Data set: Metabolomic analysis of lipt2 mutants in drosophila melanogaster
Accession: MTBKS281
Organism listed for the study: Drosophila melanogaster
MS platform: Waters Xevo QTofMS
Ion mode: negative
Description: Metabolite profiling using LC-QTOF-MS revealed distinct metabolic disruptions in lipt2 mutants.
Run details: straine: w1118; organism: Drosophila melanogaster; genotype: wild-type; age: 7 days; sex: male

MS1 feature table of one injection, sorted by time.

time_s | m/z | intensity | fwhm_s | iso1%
25 | 119.031 | 1.6e1 | 6 | -
25 | 110.900 | 1.3e1 | 6 | -
26 | 181.071 | 1.1e1 | 5 | -
26 | 89.023 | 6.1e0 | 8 | -
27 | 160.940 | 1.1e1 | 6 | -
28 | 119.037 | 1.4e1 | 4 | -
30 | 244.966 | 6.1e0 | 6 | -
31 | 108.905 | 1.7e1 | 12 | -
31 | 94.923 | 6.0e0 | 4 | -
31 | 121.029 | 3.0e0 | 5 | -
33 | 118.933 | 1.5e1 | 8 | -
33 | 102.958 | 9.1e0 | 6 | -
33 | 92.928 | 5.1e0 | 6 | -
34 | 119.032 | 1.2e1 | 3 | -
35 | 181.070 | 2.0e1 | 5 | -
35 | 112.986 | 1.5e1 | 25 | -
35 | 134.945 | 1.8e1 | 8 | -
35 | 394.930 | 5.1e0 | 5 | -
36 | 306.978 | 2.8e1 | 6 | -
37 | 404.965 | 3.3e1 | 5 | -
37 | 145.097 | 2.7e1 | 4 | -
37 | 696.937 | 2.6e1 | 6 | -
37 | 256.969 | 1.4e1 | 8 | -
37 | 550.897 | 1.2e1 | 6 | -
37 | 328.902 | 1.2e1 | 6 | -
37 | 222.137 | 1.1e1 | 7 | -
38 | 224.977 | 3.5e1 | 3 | -
38 | 305.021 | 3.3e1 | 6 | -
38 | 502.948 | 2.6e1 | 6 | -
38 | 144.979 | 1.4e1 | 5 | -
38 | 118.968 | 1.4e1 | 3 | -
38 | 354.947 | 3.3e1 | 5 | -
38 | 372.002 | 1.8e1 | 5 | -
38 | 128.958 | 1.5e1 | 5 | -
38 | 240.002 | 1.0e1 | 6 | -
38 | 583.939 | 7.0e0 | 6 | -
38 | 601.912 | 6.1e0 | 4 | -
39 | 353.080 | 3.1e1 | 4 | -
39 | 131.081 | 2.4e1 | 7 | -
39 | 301.002 | 1.5e1 | 6 | -
39 | 398.978 | 1.4e1 | 6 | -
39 | 112.983 | 9.1e0 | 6 | -
39 | 731.013 | 6.2e0 | 4 | -
40 | 369.063 | 3.2e1 | 5 | -
40 | 174.106 | 2.9e1 | 8 | -
40 | 350.154 | 1.4e1 | 5 | -
40 | 366.136 | 3.0e1 | 5 | -
40 | 237.063 | 2.3e1 | 3 | -
40 | 269.007 | 1.1e1 | 5 | -
40 | 137.036 | 5.9e0 | 6 | -
42 | 212.017 | 2.2e1 | 5 | -
42 | 229.991 | 1.7e1 | 4 | -
42 | 110.072 | 1.2e1 | 5 | -
42 | 309.135 | 1.1e1 | 4 | -
43 | 345.026 | 4.0e0 | 6 | -
45 | 74.025 | 3.2e1 | 3 | -
45 | 102.057 | 2.4e1 | 4 | -
45 | 464.081 | 1.5e1 | 3 | -
45 | 116.929 | 1.3e1 | 6 | -
46 | 79.958 | 1.1e1 | 4 | -
47 | 375.152 | 1.4e1 | 3 | -
47 | 220.119 | 1.5e1 | 4 | -
47 | 85.028 | 1.5e1 | 4 | -
47 | 60.018 | 6.7e0 | 3 | -
48 | 201.028 | 3.2e1 | 4 | -
48 | 144.039 | 1.4e1 | 3 | -
49 | 120.013 | 3.5e1 | 4 | -
49 | 151.062 | 2.9e1 | 4 | -
50 | 97.030 | 7.1e0 | 11 | -
50 | 496.163 | 7.1e0 | 6 | -
52 | 213.019 | 2.3e1 | 5 | -
52 | 177.033 | 3.4e1 | 4 | -
52 | 323.081 | 3.0e1 | 5 | -
52 | 823.207 | 1.3e1 | 4 | -
52 | 196.057 | 1.1e1 | 7 | -
52 | 129.021 | 7.1e0 | 5 | -
53 | 228.061 | 3.4e1 | 8 | -
53 | 226.998 | 3.2e1 | 4 | -
54 | 212.036 | 1.2e1 | 5 | -
54 | 474.082 | 1.1e1 | 4 | -
54 | 70.946 | 3.0e1 | 6 | -
54 | 72.943 | 3.0e1 | 6 | -
54 | 100.934 | 7.1e0 | 7 | -
55 | 215.114 | 3.4e1 | 4 | -
55 | 74.940 | 6.1e0 | 8 | -
55 | 61.013 | 4.1e0 | 6 | -
56 | 178.975 | 5.1e0 | 7 | -
56 | 117.070 | 3.7e0 | 5 | -
57 | 116.930 | 2.6e1 | 17 | -
57 | 187.008 | 1.6e1 | 4 | -
57 | 118.924 | 8.1e0 | 4 | -
57 | 118.971 | 3.3e0 | 5 | -
58 | 120.927 | 5.1e0 | 11 | -
58 | 564.202 | 4.5e0 | 4 | -
58 | 667.204 | 4.1e0 | 5 | -
59 | 136.894 | 9.1e0 | 4 | -
59 | 102.960 | 5.5e0 | 6 | -
59 | 101.020 | 7.4e0 | 9 | -
60 | 179.059 | 1.8e1 | 8 | -
61 | 157.998 | 1.4e1 | 4 | -
